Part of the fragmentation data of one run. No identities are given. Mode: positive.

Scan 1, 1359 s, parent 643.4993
| Mass | I(rel) |
| :--- | :--- |
| 140.107 | 0.18 |
| 377.254 | 0.09 |
| 378.261 | 0.22 |
| 445.316 | 1.00 |
| 475.314 | 0.33 |
| 489.379 | 0.12 |
| 501.379 | 0.14 |
| 531.376 | 0.30 |
| 557.441 | 0.68 |
| 643.496 | 0.31 |

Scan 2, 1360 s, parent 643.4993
| Mass | I(rel) |
| :--- | :--- |
| 378.330 | 0.28 |
| 445.372 | 0.18 |
| 475.377 | 0.25 |
| 490.478 | 0.38 |
| 501.481 | 0.11 |
| 516.504 | 0.06 |
| 531.437 | 1.00 |
| 557.544 | 0.96 |
| 587.502 | 0.24 |
| 613.589 | 0.31 |

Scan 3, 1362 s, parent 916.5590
| Mass | I(rel) |
| :--- | :--- |
| 393.087 | 0.06 |
| 525.180 | 0.24 |
| 581.243 | 1.00 |
| 637.306 | 0.31 |

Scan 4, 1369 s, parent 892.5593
| Mass | I(rel) |
| :--- | :--- |
| 256.264 | 0.13 |
| 393.087 | 0.06 |
| 525.181 | 0.23 |
| 581.244 | 1.00 |
| 637.306 | 0.32 |

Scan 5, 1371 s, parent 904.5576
| Mass | I(rel) |
| :--- | :--- |
| 337.024 | 0.17 |
| 393.087 | 0.26 |
| 469.118 | 0.09 |
| 525.181 | 0.51 |
| 581.244 | 1.00 |
| 637.306 | 0.08 |

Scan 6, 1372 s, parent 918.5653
| Mass | I(rel) |
| :--- | :--- |
| 393.087 | 0.06 |
| 525.180 | 0.13 |
| 526.184 | 0.24 |
| 527.186 | 0.13 |
| 581.243 | 0.41 |
| 582.246 | 1.00 |
| 583.249 | 0.81 |
| 637.306 | 0.09 |
| 638.309 | 0.29 |
| 639.312 | 0.32 |

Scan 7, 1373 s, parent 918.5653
| Mass | I(rel) |
| :--- | :--- |
| 280.275 | 0.05 |
| 281.254 | 0.04 |
| 582.356 | 0.05 |
| 583.368 | 0.05 |
| 637.480 | 0.32 |
| 638.451 | 1.00 |
| 639.379 | 0.99 |

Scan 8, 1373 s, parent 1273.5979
| Mass | I(rel) |
| :--- | :--- |
| 337.025 | 0.04 |
| 393.086 | 0.10 |
| 525.181 | 0.27 |
| 581.243 | 1.00 |
| 637.306 | 0.25 |

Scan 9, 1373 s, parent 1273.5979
| Mass | I(rel) |
| :--- | :--- |
| 469.151 | 0.03 |
| 525.217 | 0.16 |
| 581.292 | 0.40 |
| 637.362 | 1.00 |

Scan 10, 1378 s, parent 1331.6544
| Mass | I(rel) |
| :--- | :--- |
| 659.525 | 0.20 |
| 660.549 | 0.61 |
| 695.378 | 0.16 |
| 948.698 | 0.20 |
| 1012.900 | 0.80 |
| 1013.760 | 1.00 |
| 1228.891 | 0.35 |
| 1246.655 | 0.29 |
| 1268.297 | 0.34 |
| 1295.633 | 0.24 |

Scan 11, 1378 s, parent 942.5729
| Mass | I(rel) |
| :--- | :--- |
| 147.117 | 0.03 |
| 337.024 | 0.18 |
| 393.087 | 0.28 |
| 469.118 | 0.09 |
| 525.180 | 0.53 |
| 581.243 | 1.00 |
| 637.306 | 0.09 |

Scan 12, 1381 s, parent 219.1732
| Mass | I(rel) |
| :--- | :--- |
| 107.114 | 0.38 |
| 121.030 | 0.76 |
| 123.080 | 0.20 |
| 135.029 | 1.00 |
| 137.056 | 0.21 |
| 149.071 | 0.76 |
| 163.068 | 0.82 |
| 177.150 | 0.31 |
| 201.106 | 0.29 |
| 203.152 | 0.28 |

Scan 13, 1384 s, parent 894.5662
| Mass | I(rel) |
| :--- | :--- |
| 256.264 | 0.15 |
| 493.112 | 0.13 |
| 526.182 | 0.14 |
| 581.243 | 0.37 |
| 582.246 | 1.00 |
| 583.248 | 0.90 |
| 637.305 | 0.14 |
| 638.309 | 0.56 |
| 639.312 | 0.67 |
| 659.287 | 0.13 |

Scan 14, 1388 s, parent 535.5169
| Mass | I(rel) |
| :--- | :--- |
| 245.261 | 0.04 |
| 256.214 | 0.14 |
| 263.205 | 0.10 |
| 268.238 | 0.33 |
| 280.236 | 1.00 |
| 517.475 | 0.08 |
| 518.416 | 0.03 |

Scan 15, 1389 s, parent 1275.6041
| Mass | I(rel) |
| :--- | :--- |
| 469.182 | 0.03 |
| 525.258 | 0.15 |
| 526.234 | 0.17 |
| 527.202 | 0.06 |
| 581.342 | 0.29 |
| 582.350 | 0.41 |
| 583.360 | 0.22 |
| 637.391 | 0.64 |
| 638.401 | 1.00 |
| 639.384 | 0.62 |

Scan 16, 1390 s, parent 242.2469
| Mass | I(rel) |
| :--- | :--- |
| 88.068 | 0.75 |
| 102.119 | 0.39 |
| 116.098 | 0.08 |
| 139.185 | 0.13 |
| 182.195 | 0.13 |
| 200.188 | 0.08 |
| 207.232 | 0.17 |
| 223.193 | 0.38 |
| 224.196 | 1.00 |
| 225.274 | 0.63 |

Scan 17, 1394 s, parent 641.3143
| Mass | I(rel) |
| :--- | :--- |
| 339.028 | 0.13 |
| 340.031 | 0.08 |
| 395.091 | 0.13 |
| 396.095 | 0.17 |
| 397.093 | 0.11 |
| 527.185 | 0.09 |
| 528.189 | 0.30 |
| 529.192 | 0.45 |
| 584.251 | 0.32 |
| 585.255 | 1.00 |

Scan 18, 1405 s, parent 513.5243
| Mass | I(rel) |
| :--- | :--- |
| 200.869 | 0.06 |
| 238.917 | 0.06 |
| 256.263 | 0.55 |
| 257.267 | 1.00 |
| 258.270 | 0.49 |
| 268.130 | 0.05 |
| 326.240 | 0.07 |
| 380.211 | 0.06 |
| 396.184 | 0.06 |
| 455.947 | 0.07 |

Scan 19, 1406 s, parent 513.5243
| Mass | I(rel) |
| :--- | :--- |
| 256.271 | 0.57 |
| 257.274 | 1.00 |
| 258.274 | 0.52 |

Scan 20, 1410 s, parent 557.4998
| Mass | I(rel) |
| :--- | :--- |
| 133.086 | 0.04 |
| 189.032 | 0.03 |
| 227.047 | 0.04 |
| 245.095 | 0.05 |
| 283.109 | 0.11 |
| 313.120 | 1.00 |
| 314.124 | 0.11 |
| 327.134 | 0.04 |
| 501.143 | 0.12 |
| 540.480 | 0.04 |

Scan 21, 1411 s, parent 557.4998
| Mass | I(rel) |
| :--- | :--- |
| 278.215 | 0.29 |
| 302.268 | 0.31 |
| 313.117 | 1.00 |
| 429.160 | 0.62 |
| 429.884 | 0.17 |
| 501.222 | 0.44 |
| 539.412 | 0.31 |
| 540.569 | 0.50 |
| 548.909 | 0.67 |
| 549.579 | 0.23 |

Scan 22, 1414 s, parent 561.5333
| Mass | I(rel) |
| :--- | :--- |
| 208.063 | 0.48 |
| 210.185 | 1.00 |
| 227.211 | 0.60 |
| 256.263 | 0.71 |
| 422.868 | 0.41 |
| 475.471 | 0.42 |
| 501.392 | 0.71 |
| 503.409 | 0.84 |
| 515.454 | 0.44 |
| 543.482 | 0.53 |

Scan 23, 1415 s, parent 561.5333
| Mass | I(rel) |
| :--- | :--- |
| 256.195 | 0.14 |
| 289.248 | 0.19 |
| 305.281 | 0.11 |
| 306.233 | 1.00 |
| 433.815 | 0.26 |
| 434.492 | 0.12 |
| 501.437 | 0.12 |
| 503.438 | 0.10 |
| 543.469 | 0.45 |
| 544.404 | 0.24 |

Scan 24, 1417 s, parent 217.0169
| Mass | I(rel) |
| :--- | :--- |
| 115.046 | 0.08 |
| 119.003 | 0.19 |
| 133.100 | 0.22 |
| 147.085 | 0.26 |
| 155.083 | 0.49 |
| 157.047 | 1.00 |
| 173.056 | 0.57 |
| 174.977 | 0.28 |
| 189.089 | 0.27 |
| 199.081 | 0.69 |

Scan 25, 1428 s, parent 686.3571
| Mass | I(rel) |
| :--- | :--- |
| 299.330 | 0.03 |
| 343.254 | 0.03 |
| 431.276 | 0.06 |
| 459.361 | 0.06 |
| 625.633 | 0.04 |
| 667.713 | 0.03 |
| 668.857 | 0.13 |
| 669.475 | 1.00 |

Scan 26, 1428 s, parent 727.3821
| Mass | I(rel) |
| :--- | :--- |
| 184.074 | 0.06 |
| 282.082 | 0.04 |
| 369.182 | 0.06 |
| 503.458 | 0.03 |
| 557.209 | 0.06 |
| 613.270 | 0.34 |
| 659.286 | 0.04 |
| 659.519 | 0.04 |
| 669.332 | 1.00 |
| 727.385 | 0.42 |

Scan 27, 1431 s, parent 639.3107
| Mass | I(rel) |
| :--- | :--- |
| 337.024 | 0.07 |
| 338.027 | 0.06 |
| 393.086 | 0.07 |
| 394.090 | 0.14 |
| 395.092 | 0.12 |
| 526.184 | 0.21 |
| 527.186 | 0.40 |
| 582.246 | 0.21 |
| 583.248 | 1.00 |
| 639.312 | 0.08 |

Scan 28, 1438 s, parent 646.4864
| Mass | I(rel) |
| :--- | :--- |
| 380.241 | 0.18 |
| 431.337 | 0.16 |
| 432.340 | 0.22 |
| 492.365 | 0.30 |
| 518.401 | 0.14 |
| 534.364 | 0.44 |
| 541.446 | 0.17 |
| 599.489 | 0.21 |
| 631.466 | 0.23 |
| 646.488 | 1.00 |

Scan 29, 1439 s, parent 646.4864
| Mass | I(rel) |
| :--- | :--- |
| 432.412 | 0.09 |
| 475.429 | 0.12 |
| 492.482 | 0.10 |
| 517.453 | 0.15 |
| 518.451 | 0.49 |
| 534.409 | 1.00 |
| 541.488 | 0.15 |
| 560.575 | 0.13 |
| 599.553 | 0.24 |
| 631.497 | 0.27 |

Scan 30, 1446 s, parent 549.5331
| Mass | I(rel) |
| :--- | :--- |
| 247.150 | 0.03 |
| 265.259 | 0.05 |
| 268.245 | 0.58 |
| 282.255 | 1.00 |
| 531.517 | 0.07 |
| 532.499 | 0.12 |

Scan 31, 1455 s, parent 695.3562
| Mass | I(rel) |
| :--- | :--- |
| 413.146 | 0.47 |
| 414.254 | 0.36 |
| 563.529 | 0.41 |
| 597.652 | 0.31 |
| 621.671 | 0.28 |
| 634.633 | 0.33 |
| 635.601 | 0.88 |
| 663.704 | 0.30 |
| 677.631 | 1.00 |
| 678.538 | 0.37 |

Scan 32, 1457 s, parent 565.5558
| Mass | I(rel) |
| :--- | :--- |
| 248.276 | 0.03 |
| 266.257 | 0.04 |
| 282.310 | 0.51 |
| 283.295 | 1.00 |
| 284.287 | 0.52 |

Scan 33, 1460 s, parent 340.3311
| Mass | I(rel) |
| :--- | :--- |
| 228.168 | 0.07 |
| 267.271 | 0.39 |
| 270.208 | 0.07 |
| 280.311 | 0.23 |
| 291.302 | 0.23 |
| 298.333 | 0.23 |
| 305.311 | 0.07 |
| 312.344 | 1.00 |
| 322.234 | 0.67 |
| 323.316 | 0.16 |

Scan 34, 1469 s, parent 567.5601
| Mass | I(rel) |
| :--- | :--- |
| 282.353 | 0.17 |
| 283.266 | 0.81 |
| 284.324 | 1.00 |
| 285.292 | 0.66 |
| 286.284 | 0.21 |
| 426.335 | 0.12 |
| 457.227 | 0.34 |
| 495.596 | 0.28 |
| 507.522 | 0.23 |
| 549.508 | 0.53 |

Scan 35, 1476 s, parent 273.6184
| Mass | I(rel) |
| :--- | :--- |
| 105.108 | 0.13 |
| 147.095 | 0.19 |
| 175.185 | 0.22 |
| 189.135 | 0.62 |
| 205.165 | 0.13 |
| 213.222 | 0.19 |
| 215.170 | 0.14 |
| 255.292 | 1.00 |
| 256.181 | 0.47 |
| 257.174 | 0.17 |

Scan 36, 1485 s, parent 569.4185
| Mass | I(rel) |
| :--- | :--- |
| 288.262 | 1.00 |
| 428.525 | 0.07 |
| 429.427 | 0.03 |
| 509.429 | 0.05 |
| 551.522 | 0.16 |

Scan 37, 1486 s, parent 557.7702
| Mass | I(rel) |
| :--- | :--- |
| 369.253 | 0.14 |
| 497.463 | 0.18 |
| 498.365 | 0.15 |
| 501.370 | 0.12 |
| 513.712 | 0.13 |
| 515.415 | 0.17 |
| 521.313 | 0.15 |
| 522.598 | 0.28 |
| 539.496 | 1.00 |
| 540.463 | 0.86 |

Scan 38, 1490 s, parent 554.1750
| Mass | I(rel) |
| :--- | :--- |
| 283.271 | 0.16 |
| 371.119 | 0.22 |
| 413.095 | 0.20 |
| 413.857 | 0.15 |
| 493.562 | 0.13 |
| 494.572 | 0.14 |
| 519.557 | 0.13 |
| 535.479 | 0.46 |
| 536.417 | 1.00 |
| 537.521 | 0.84 |

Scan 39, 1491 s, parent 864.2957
| Mass | I(rel) |
| :--- | :--- |
| 583.457 | 0.42 |
| 676.453 | 0.31 |
| 678.623 | 0.27 |
| 679.726 | 1.00 |
| 752.690 | 0.34 |
| 763.410 | 0.34 |
| 779.354 | 0.46 |
| 803.578 | 0.27 |
| 845.931 | 0.30 |
| 846.679 | 0.64 |

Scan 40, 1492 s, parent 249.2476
| Mass | I(rel) |
| :--- | :--- |
| 122.122 | 0.39 |
| 135.046 | 0.85 |
| 136.064 | 0.98 |
| 149.096 | 0.59 |
| 150.068 | 1.00 |
| 151.157 | 0.55 |
| 164.110 | 0.91 |
| 165.081 | 0.39 |
| 178.150 | 0.66 |
| 192.134 | 0.56 |

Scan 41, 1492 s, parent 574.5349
| Mass | I(rel) |
| :--- | :--- |
| 293.264 | 0.81 |
| 293.765 | 0.25 |
| 302.269 | 0.09 |
| 433.900 | 1.00 |
| 434.401 | 0.53 |

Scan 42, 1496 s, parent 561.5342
| Mass | I(rel) |
| :--- | :--- |
| 245.300 | 0.10 |
| 263.214 | 0.17 |
| 280.243 | 1.00 |
| 282.284 | 0.48 |
| 420.733 | 0.11 |
| 501.523 | 0.09 |
| 503.465 | 0.10 |
| 526.619 | 0.09 |
| 543.533 | 0.28 |
| 544.585 | 0.26 |

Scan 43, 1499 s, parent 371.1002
| Mass | I(rel) |
| :--- | :--- |
| 149.045 | 0.07 |
| 195.036 | 0.09 |
| 266.999 | 0.54 |
| 268.978 | 0.04 |
| 281.052 | 0.10 |
| 285.010 | 1.00 |
| 299.062 | 0.07 |
| 310.311 | 0.07 |
| 355.070 | 0.52 |

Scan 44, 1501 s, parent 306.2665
| Mass | I(rel) |
| :--- | :--- |
| 135.130 | 0.54 |
| 149.118 | 0.63 |
| 151.090 | 0.64 |
| 165.154 | 0.44 |
| 203.230 | 0.45 |
| 208.182 | 0.53 |
| 236.244 | 0.59 |
| 247.144 | 0.75 |
| 261.237 | 0.67 |
| 287.298 | 1.00 |

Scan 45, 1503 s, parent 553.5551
| Mass | I(rel) |
| :--- | :--- |
| 248.265 | 0.03 |
| 266.278 | 0.04 |
| 270.302 | 0.34 |
| 271.302 | 0.60 |
| 272.293 | 0.30 |
| 282.296 | 0.53 |
| 283.293 | 1.00 |
| 284.279 | 0.62 |

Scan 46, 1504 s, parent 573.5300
| Mass | I(rel) |
| :--- | :--- |
| 292.141 | 0.24 |
| 304.279 | 1.00 |
| 353.246 | 0.09 |
| 433.965 | 0.57 |
| 441.439 | 0.09 |
| 513.499 | 0.20 |
| 514.508 | 0.07 |
| 538.381 | 0.14 |
| 555.521 | 0.51 |
| 556.488 | 0.62 |

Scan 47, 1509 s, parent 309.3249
| Mass | I(rel) |
| :--- | :--- |
| 97.094 | 0.08 |
| 109.057 | 0.13 |
| 123.114 | 0.08 |
| 151.074 | 0.12 |
| 165.097 | 0.09 |
| 251.251 | 0.08 |
| 263.274 | 0.10 |
| 273.302 | 0.21 |
| 291.235 | 1.00 |
| 292.257 | 0.18 |

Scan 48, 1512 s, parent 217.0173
| Mass | I(rel) |
| :--- | :--- |
| 119.077 | 0.21 |
| 133.037 | 0.26 |
| 147.034 | 0.34 |
| 155.075 | 0.72 |
| 157.092 | 0.84 |
| 172.991 | 0.58 |
| 175.005 | 0.24 |
| 198.232 | 0.12 |
| 199.132 | 1.00 |
| 200.059 | 0.12 |

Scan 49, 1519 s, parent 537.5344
| Mass | I(rel) |
| :--- | :--- |
| 256.273 | 0.51 |
| 265.334 | 0.03 |
| 282.293 | 1.00 |
| 405.358 | 0.04 |
| 449.517 | 0.03 |
| 463.472 | 0.03 |
| 477.508 | 0.08 |
| 519.568 | 0.10 |
| 520.363 | 0.05 |
| 537.537 | 0.24 |

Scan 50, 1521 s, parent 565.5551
| Mass | I(rel) |
| :--- | :--- |
| 266.191 | 0.04 |
| 282.228 | 0.53 |
| 283.230 | 1.00 |
| 284.231 | 0.55 |

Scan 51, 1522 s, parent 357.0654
| Mass | I(rel) |
| :--- | :--- |
| 266.999 | 0.19 |
| 267.999 | 0.29 |
| 268.996 | 0.50 |
| 270.975 | 0.03 |
| 285.010 | 0.36 |
| 286.010 | 0.55 |
| 287.007 | 1.00 |
| 320.226 | 0.06 |
| 341.036 | 0.04 |
| 357.068 | 0.94 |

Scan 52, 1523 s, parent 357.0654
| Mass | I(rel) |
| :--- | :--- |
| 265.181 | 0.20 |
| 266.972 | 0.32 |
| 267.949 | 0.46 |
| 268.944 | 1.00 |
| 283.150 | 0.14 |
| 284.951 | 0.13 |
| 286.988 | 0.40 |
| 320.234 | 0.13 |
| 339.278 | 0.31 |
| 341.008 | 0.13 |

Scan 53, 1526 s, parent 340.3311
| Mass | I(rel) |
| :--- | :--- |
| 265.180 | 0.05 |
| 266.247 | 0.08 |
| 267.272 | 0.04 |
| 284.306 | 0.04 |
| 298.255 | 0.05 |
| 309.302 | 0.10 |
| 312.390 | 0.23 |
| 322.309 | 1.00 |
| 323.204 | 0.10 |
| 325.035 | 0.08 |

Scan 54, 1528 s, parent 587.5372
| Mass | I(rel) |
| :--- | :--- |
| 120.047 | 0.10 |
| 143.190 | 0.11 |
| 175.117 | 0.11 |
| 209.777 | 0.10 |
| 244.078 | 0.09 |
| 317.162 | 0.10 |
| 531.263 | 1.00 |
| 576.720 | 0.11 |

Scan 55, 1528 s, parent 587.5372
| Mass | I(rel) |
| :--- | :--- |
| 282.226 | 0.12 |
| 289.259 | 0.09 |
| 306.274 | 0.23 |
| 446.205 | 0.09 |
| 447.060 | 0.21 |
| 529.538 | 0.11 |
| 531.318 | 1.00 |
| 532.312 | 0.30 |
| 569.466 | 0.53 |
| 570.464 | 0.21 |

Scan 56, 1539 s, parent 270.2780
| Mass | I(rel) |
| :--- | :--- |
| 88.075 | 0.71 |
| 95.069 | 0.25 |
| 97.075 | 0.22 |
| 100.082 | 0.30 |
| 102.135 | 1.00 |
| 130.140 | 0.62 |
| 135.051 | 0.24 |
| 200.243 | 0.32 |
| 235.925 | 0.19 |
| 253.223 | 0.39 |

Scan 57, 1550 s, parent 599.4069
| Mass | I(rel) |
| :--- | :--- |
| 219.174 | 0.83 |
| 220.178 | 1.00 |
| 221.181 | 0.37 |

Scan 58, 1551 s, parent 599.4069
| Mass | I(rel) |
| :--- | :--- |
| 204.101 | 0.04 |
| 219.137 | 0.87 |
| 220.145 | 1.00 |
| 221.113 | 0.39 |
| 525.300 | 0.05 |
| 526.414 | 0.05 |
| 581.836 | 0.17 |
| 582.462 | 0.20 |

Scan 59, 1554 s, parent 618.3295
| Mass | I(rel) |
| :--- | :--- |
| 128.954 | 0.20 |
| 336.186 | 1.00 |
| 336.251 | 0.08 |
| 337.191 | 0.12 |
| 394.279 | 0.18 |
| 506.412 | 0.09 |
| 533.135 | 0.06 |
| 542.450 | 0.56 |
| 543.454 | 0.19 |
| 618.325 | 0.48 |

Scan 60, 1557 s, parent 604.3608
| Mass | I(rel) |
| :--- | :--- |
| 166.023 | 0.17 |
| 167.027 | 0.02 |
| 219.174 | 0.06 |
| 220.178 | 0.05 |
| 241.157 | 0.01 |
| 242.159 | 0.01 |
| 384.190 | 0.06 |
| 385.193 | 0.11 |
| 386.196 | 0.04 |
| 604.362 | 1.00 |

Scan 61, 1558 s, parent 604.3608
| Mass | I(rel) |
| :--- | :--- |
| 165.912 | 0.47 |
| 166.977 | 0.15 |
| 241.124 | 0.06 |
| 321.227 | 0.08 |
| 322.248 | 0.10 |
| 384.155 | 0.62 |
| 385.183 | 1.00 |
| 386.199 | 0.36 |
| 586.490 | 0.12 |
| 587.446 | 0.06 |

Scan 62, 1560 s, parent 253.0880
| Mass | I(rel) |
| :--- | :--- |
| 59.080 | 0.23 |
| 193.066 | 0.32 |
| 195.002 | 0.67 |
| 196.163 | 0.15 |
| 207.256 | 0.10 |
| 210.985 | 0.49 |
| 217.163 | 0.31 |
| 218.179 | 0.13 |
| 235.125 | 1.00 |
| 236.143 | 0.45 |

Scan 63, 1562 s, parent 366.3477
| Mass | I(rel) |
| :--- | :--- |
| 226.287 | 0.10 |
| 240.181 | 0.12 |
| 254.304 | 0.17 |
| 268.283 | 0.11 |
| 282.242 | 0.20 |
| 310.270 | 0.13 |
| 324.357 | 0.25 |
| 330.354 | 0.11 |
| 348.289 | 1.00 |
| 349.300 | 0.24 |

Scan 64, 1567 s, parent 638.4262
| Mass | I(rel) |
| :--- | :--- |
| 184.073 | 0.27 |
| 337.024 | 0.04 |
| 393.086 | 0.09 |
| 394.090 | 0.07 |
| 470.120 | 0.03 |
| 525.180 | 0.11 |
| 526.183 | 0.31 |
| 581.242 | 0.14 |
| 582.246 | 1.00 |

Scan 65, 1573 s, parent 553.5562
| Mass | I(rel) |
| :--- | :--- |
| 266.298 | 0.05 |
| 270.258 | 0.64 |
| 271.263 | 0.73 |
| 272.246 | 0.22 |
| 282.221 | 0.48 |
| 283.253 | 1.00 |
| 284.261 | 0.60 |
| 535.434 | 0.08 |
| 536.457 | 0.03 |

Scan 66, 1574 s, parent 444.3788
| Mass | I(rel) |
| :--- | :--- |
| 176.961 | 0.09 |
| 311.352 | 1.00 |
| 356.418 | 0.07 |
| 384.382 | 0.16 |
| 387.348 | 0.12 |
| 389.324 | 0.06 |
| 402.298 | 0.06 |
| 409.284 | 0.12 |
| 426.403 | 0.48 |
| 427.423 | 0.69 |

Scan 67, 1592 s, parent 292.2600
| Mass | I(rel) |
| :--- | :--- |
| 95.060 | 0.12 |
| 109.057 | 0.13 |
| 123.063 | 0.19 |
| 137.151 | 0.10 |
| 167.101 | 0.14 |
| 177.155 | 0.11 |
| 191.139 | 0.20 |
| 209.255 | 0.10 |
| 275.314 | 1.00 |
| 276.231 | 0.14 |

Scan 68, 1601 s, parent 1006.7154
| Mass | I(rel) |
| :--- | :--- |
| 273.174 | 0.37 |
| 277.187 | 1.00 |
| 291.147 | 0.78 |
| 295.136 | 0.92 |
| 351.308 | 0.48 |
| 515.423 | 0.42 |
| 627.520 | 0.42 |
| 641.474 | 0.88 |
| 645.592 | 0.53 |
| 989.705 | 0.40 |

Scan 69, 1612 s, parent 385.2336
| Mass | I(rel) |
| :--- | :--- |
| 259.139 | 0.12 |
| 287.174 | 0.28 |
| 324.327 | 0.90 |
| 325.266 | 0.13 |
| 327.318 | 0.19 |
| 329.268 | 0.13 |
| 343.193 | 0.12 |
| 349.268 | 0.15 |
| 366.353 | 0.44 |
| 367.328 | 1.00 |

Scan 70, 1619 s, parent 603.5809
| Mass | I(rel) |
| :--- | :--- |
| 273.248 | 0.08 |
| 291.287 | 0.15 |
| 296.282 | 0.36 |
| 308.302 | 1.00 |
| 545.402 | 0.12 |
| 585.570 | 0.08 |
| 586.652 | 0.03 |

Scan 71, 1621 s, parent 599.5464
| Mass | I(rel) |
| :--- | :--- |
| 318.291 | 0.36 |
| 514.213 | 0.35 |
| 517.315 | 0.48 |
| 525.532 | 0.35 |
| 539.397 | 0.61 |
| 541.367 | 0.40 |
| 543.316 | 0.40 |
| 581.520 | 1.00 |
| 582.487 | 0.99 |
| 590.958 | 0.36 |

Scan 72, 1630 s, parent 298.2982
| Mass | I(rel) |
| :--- | :--- |
| 261.314 | 0.06 |
| 262.300 | 0.18 |
| 263.294 | 0.53 |
| 280.307 | 0.36 |
| 281.320 | 1.00 |

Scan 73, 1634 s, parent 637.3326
| Mass | I(rel) |
| :--- | :--- |
| 147.117 | 0.21 |
| 165.031 | 0.40 |
| 241.063 | 0.14 |
| 297.125 | 0.22 |
| 337.024 | 0.66 |
| 353.188 | 0.73 |
| 393.087 | 1.00 |
| 469.117 | 0.19 |
| 525.176 | 0.59 |
| 581.236 | 0.67 |

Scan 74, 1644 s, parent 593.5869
| Mass | I(rel) |
| :--- | :--- |
| 296.277 | 0.21 |
| 297.286 | 0.40 |
| 298.286 | 0.20 |
| 376.329 | 0.06 |
| 468.349 | 0.04 |
| 510.450 | 1.00 |
| 575.563 | 0.09 |
| 576.470 | 0.05 |

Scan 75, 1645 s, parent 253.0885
| Mass | I(rel) |
| :--- | :--- |
| 58.993 | 0.17 |
| 123.101 | 0.09 |
| 137.134 | 0.08 |
| 151.171 | 0.13 |
| 193.146 | 0.30 |
| 195.029 | 0.46 |
| 196.203 | 0.16 |
| 211.025 | 0.55 |
| 217.159 | 0.25 |
| 235.193 | 1.00 |

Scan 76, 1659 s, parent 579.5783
| Mass | I(rel) |
| :--- | :--- |
| 282.223 | 0.13 |
| 283.244 | 0.15 |
| 284.236 | 1.00 |
| 296.228 | 0.41 |
| 297.323 | 0.15 |
| 298.261 | 0.31 |
| 561.442 | 0.07 |

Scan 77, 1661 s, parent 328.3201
| Mass | I(rel) |
| :--- | :--- |
| 156.175 | 0.08 |
| 212.237 | 0.08 |
| 226.886 | 0.02 |
| 280.300 | 0.02 |
| 298.310 | 0.17 |
| 300.326 | 0.02 |
| 310.310 | 0.09 |
| 310.345 | 0.02 |
| 311.294 | 0.08 |
| 328.324 | 1.00 |

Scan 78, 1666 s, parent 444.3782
| Mass | I(rel) |
| :--- | :--- |
| 109.101 | 0.39 |
| 296.331 | 0.32 |
| 300.326 | 1.00 |
| 311.294 | 0.09 |
| 325.309 | 0.04 |
| 408.419 | 0.08 |
| 426.430 | 0.53 |

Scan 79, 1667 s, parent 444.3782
| Mass | I(rel) |
| :--- | :--- |
| 300.354 | 0.75 |
| 311.308 | 0.07 |
| 359.165 | 0.03 |
| 384.272 | 0.09 |
| 385.333 | 0.04 |
| 386.473 | 0.08 |
| 388.306 | 0.12 |
| 426.460 | 1.00 |
| 427.458 | 0.16 |

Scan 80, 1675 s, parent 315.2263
| Mass | I(rel) |
| :--- | :--- |
| 116.987 | 0.18 |
| 187.121 | 0.09 |
| 203.242 | 0.08 |
| 217.115 | 0.08 |
| 231.136 | 0.09 |
| 241.248 | 0.10 |
| 269.201 | 0.17 |
| 296.347 | 0.41 |
| 297.302 | 1.00 |
| 298.242 | 0.13 |

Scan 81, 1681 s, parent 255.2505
| Mass | I(rel) |
| :--- | :--- |
| 123.010 | 0.04 |
| 128.042 | 0.04 |
| 137.050 | 0.04 |
| 139.048 | 0.04 |
| 156.146 | 0.04 |
| 195.110 | 0.05 |
| 219.195 | 0.41 |
| 220.194 | 0.61 |
| 237.222 | 0.70 |
| 238.198 | 1.00 |

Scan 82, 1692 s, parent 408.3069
| Mass | I(rel) |
| :--- | :--- |
| 278.272 | 0.38 |
| 310.263 | 0.23 |
| 312.340 | 0.50 |
| 342.142 | 0.20 |
| 348.206 | 0.16 |
| 349.365 | 0.18 |
| 374.254 | 0.25 |
| 389.232 | 0.18 |
| 390.355 | 1.00 |
| 391.371 | 0.56 |

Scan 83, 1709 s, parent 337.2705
| Mass | I(rel) |
| :--- | :--- |
| 123.040 | 0.10 |
| 151.153 | 0.08 |
| 263.215 | 0.08 |
| 277.167 | 0.15 |
| 281.216 | 0.22 |
| 283.300 | 0.23 |
| 291.250 | 0.07 |
| 301.333 | 0.30 |
| 307.292 | 0.55 |
| 319.302 | 1.00 |

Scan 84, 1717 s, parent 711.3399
| Mass | I(rel) |
| :--- | :--- |
| 369.239 | 0.27 |
| 447.198 | 0.04 |
| 626.377 | 0.03 |
| 652.618 | 0.13 |
| 653.406 | 1.00 |
| 655.351 | 0.03 |
| 693.742 | 0.05 |

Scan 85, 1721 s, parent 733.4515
| Mass | I(rel) |
| :--- | :--- |
| 183.959 | 0.46 |
| 185.089 | 0.12 |
| 604.366 | 0.13 |
| 651.534 | 0.15 |
| 671.445 | 0.15 |
| 673.499 | 0.12 |
| 675.199 | 0.27 |
| 698.589 | 0.33 |
| 715.657 | 0.58 |
| 716.574 | 1.00 |

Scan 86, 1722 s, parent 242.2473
| Mass | I(rel) |
| :--- | :--- |
| 88.072 | 0.18 |
| 100.075 | 0.10 |
| 116.037 | 0.12 |
| 182.154 | 0.12 |
| 195.939 | 0.12 |
| 200.205 | 0.24 |
| 207.153 | 0.24 |
| 214.124 | 0.12 |
| 224.114 | 0.60 |
| 225.098 | 1.00 |

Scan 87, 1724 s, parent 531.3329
| Mass | I(rel) |
| :--- | :--- |
| 217.071 | 0.24 |
| 250.111 | 0.19 |
| 433.459 | 0.12 |
| 446.494 | 0.19 |
| 471.307 | 0.17 |
| 473.468 | 0.26 |
| 474.469 | 0.13 |
| 495.760 | 0.16 |
| 513.491 | 1.00 |
| 514.436 | 0.27 |

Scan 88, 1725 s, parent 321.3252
| Mass | I(rel) |
| :--- | :--- |
| 149.064 | 0.12 |
| 151.123 | 0.08 |
| 177.152 | 0.08 |
| 195.144 | 0.09 |
| 205.192 | 0.09 |
| 239.058 | 0.14 |
| 279.211 | 0.09 |
| 285.244 | 0.10 |
| 303.292 | 1.00 |
| 304.240 | 0.16 |

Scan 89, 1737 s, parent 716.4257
| Mass | I(rel) |
| :--- | :--- |
| 191.141 | 0.08 |
| 207.078 | 0.43 |
| 285.235 | 0.07 |
| 410.209 | 1.00 |
| 508.372 | 0.07 |
| 548.138 | 0.29 |
| 604.246 | 0.14 |
| 660.461 | 0.17 |
| 698.526 | 0.08 |
| 699.550 | 0.13 |

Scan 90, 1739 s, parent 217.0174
| Mass | I(rel) |
| :--- | :--- |
| 114.037 | 0.10 |
| 147.153 | 0.09 |
| 155.016 | 0.33 |
| 157.029 | 1.00 |
| 161.146 | 0.16 |
| 173.016 | 0.41 |
| 175.104 | 0.35 |
| 175.952 | 0.11 |
| 189.165 | 0.21 |
| 199.063 | 0.48 |

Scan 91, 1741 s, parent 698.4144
| Mass | I(rel) |
| :--- | :--- |
| 191.032 | 0.06 |
| 452.169 | 0.20 |
| 508.329 | 0.29 |
| 586.356 | 0.13 |
| 600.612 | 0.05 |
| 642.354 | 1.00 |
| 680.501 | 0.03 |
| 681.650 | 0.04 |

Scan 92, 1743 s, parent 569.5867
| Mass | I(rel) |
| :--- | :--- |
| 128.954 | 0.04 |
| 164.921 | 0.04 |
| 247.014 | 0.03 |
| 284.295 | 0.58 |
| 285.298 | 1.00 |
| 286.302 | 0.53 |
| 473.305 | 0.03 |

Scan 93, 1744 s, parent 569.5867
| Mass | I(rel) |
| :--- | :--- |
| 284.292 | 0.51 |
| 285.259 | 1.00 |
| 286.250 | 0.50 |

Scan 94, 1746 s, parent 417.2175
| Mass | I(rel) |
| :--- | :--- |
| 263.047 | 0.05 |
| 305.094 | 0.21 |
| 319.109 | 0.09 |
| 361.157 | 1.00 |
| 363.172 | 0.08 |
| 375.173 | 0.05 |
| 417.219 | 1.00 |

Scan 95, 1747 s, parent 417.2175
| Mass | I(rel) |
| :--- | :--- |
| 305.197 | 0.04 |
| 319.164 | 0.08 |
| 361.146 | 1.00 |
| 363.188 | 0.12 |
| 375.183 | 0.07 |
| 399.272 | 0.15 |
| 400.260 | 0.03 |

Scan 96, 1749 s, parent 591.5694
| Mass | I(rel) |
| :--- | :--- |
| 284.305 | 0.05 |
| 306.229 | 0.43 |
| 307.225 | 1.00 |
| 308.243 | 0.64 |
| 310.167 | 0.03 |
| 531.453 | 0.11 |
| 533.418 | 0.05 |
| 573.460 | 0.16 |
| 574.500 | 0.12 |
| 591.567 | 0.26 |

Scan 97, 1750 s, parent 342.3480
| Mass | I(rel) |
| :--- | :--- |
| 282.316 | 0.95 |
| 300.326 | 0.08 |
| 312.328 | 0.04 |
| 324.326 | 1.00 |

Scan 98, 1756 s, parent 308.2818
| Mass | I(rel) |
| :--- | :--- |
| 109.118 | 0.03 |
| 177.139 | 0.04 |
| 193.139 | 0.03 |
| 210.213 | 0.05 |
| 238.210 | 0.05 |
| 252.141 | 0.04 |
| 266.212 | 0.03 |
| 273.262 | 0.41 |
| 290.263 | 0.26 |
| 291.221 | 1.00 |

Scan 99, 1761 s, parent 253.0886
| Mass | I(rel) |
| :--- | :--- |
| 59.023 | 0.17 |
| 151.164 | 0.08 |
| 193.084 | 0.28 |
| 195.025 | 0.47 |
| 207.167 | 0.09 |
| 211.029 | 0.51 |
| 217.212 | 0.12 |
| 218.266 | 0.09 |
| 235.207 | 1.00 |
| 236.192 | 0.21 |

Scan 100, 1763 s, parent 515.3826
| Mass | I(rel) |
| :--- | :--- |
| 403.372 | 0.15 |
| 433.186 | 0.15 |
| 441.301 | 0.21 |
| 455.422 | 0.26 |
| 459.289 | 0.34 |
| 469.337 | 0.14 |
| 471.539 | 0.20 |
| 496.411 | 0.14 |
| 497.500 | 1.00 |
| 498.437 | 0.65 |

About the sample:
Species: Homo sapiens
Instrument: LTQ Orbitrap Velos
Preparation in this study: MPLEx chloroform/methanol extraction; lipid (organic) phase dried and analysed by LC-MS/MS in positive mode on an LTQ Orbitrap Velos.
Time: 18 hours
Material: Calu-3 2B4 cells
Treatment: MERS-CoV delta4b mutant infection
Method: lipidomics, positive mode
Study: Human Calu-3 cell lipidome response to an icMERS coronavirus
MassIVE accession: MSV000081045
